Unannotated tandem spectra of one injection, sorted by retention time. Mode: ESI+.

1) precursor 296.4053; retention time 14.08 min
184.023,100%  179.983,16%  170.021,11%  254.150,10%  265.054,9%  280.087,9%  278.048,9%  197.981,8%  211.954,6%  247.073,6%

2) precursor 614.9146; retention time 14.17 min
334.073,100%  335.071,15%  336.076,11%  352.076,11%  233.986,3%  331.170,2%

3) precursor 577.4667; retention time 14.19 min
558.277,100%  336.071,86%  559.235,50%  540.301,26%  405.225,26%  560.386,25%  280.075,20%  447.221,13%  541.203,12%  266.141,10%

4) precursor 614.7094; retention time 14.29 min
334.067,100%  336.071,63%  567.231,24%  335.103,19%  569.157,12%  296.125,12%  577.292,10%  415.215,8%  595.395,8%  598.215,7%

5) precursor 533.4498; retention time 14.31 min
195.059,100%  251.077,26%  361.240,22%  339.241,20%  340.218,8%  196.017,6%  197.029,6%  531.395,6%  229.132,6%  362.296,5%

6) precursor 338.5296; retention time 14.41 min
321.261,100%  303.303,78%  322.235,25%  304.259,19%  149.107,14%  135.161,9%  254.194,8%  109.132,8%  240.225,7%  163.199,7%

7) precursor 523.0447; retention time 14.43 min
298.317,100%  270.287,65%  299.357,26%  271.277,13%  269.024,9%  479.254,8%  478.241,7%  210.108,6%  461.190,6%  409.147,5%

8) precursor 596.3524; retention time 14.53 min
296.110,100%  560.342,17%  314.070,16%  578.280,12%  297.103,11%  561.118,8%  561.401,6%  298.147,6%  579.326,6%  184.003,4%

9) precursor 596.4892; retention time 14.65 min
296.079,100%  297.069,21%  560.329,15%  578.380,11%  561.277,8%  314.089,8%  579.376,5%  298.062,4%  542.346,3%  183.960,3%

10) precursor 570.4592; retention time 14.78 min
296.071,100%  513.152,13%  297.052,11%  314.097,5%  457.077,5%  183.978,4%  514.188,3%  371.117,2%

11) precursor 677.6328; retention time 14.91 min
489.312,100%  505.283,78%  421.177,38%  490.303,28%  506.278,20%  675.437,20%  563.183,18%  422.177,13%  227.044,8%  503.320,7%

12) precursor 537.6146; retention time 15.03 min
255.092,100%  497.189,27%  197.073,15%  256.143,15%  213.056,7%  528.134,4%  441.149,4%  195.040,3%  252.138,3%  479.339,3%

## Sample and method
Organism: Fungi
Instrument: amaZon X
Preparation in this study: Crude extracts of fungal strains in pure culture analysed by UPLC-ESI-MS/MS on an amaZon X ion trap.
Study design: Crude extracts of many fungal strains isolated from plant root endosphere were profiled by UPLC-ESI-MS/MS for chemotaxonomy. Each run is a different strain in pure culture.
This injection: setting: root endosphere isolate; material: crude extract of pure fungal culture; method: UPLC-ESI-MS/MS, amaZon X
Dataset: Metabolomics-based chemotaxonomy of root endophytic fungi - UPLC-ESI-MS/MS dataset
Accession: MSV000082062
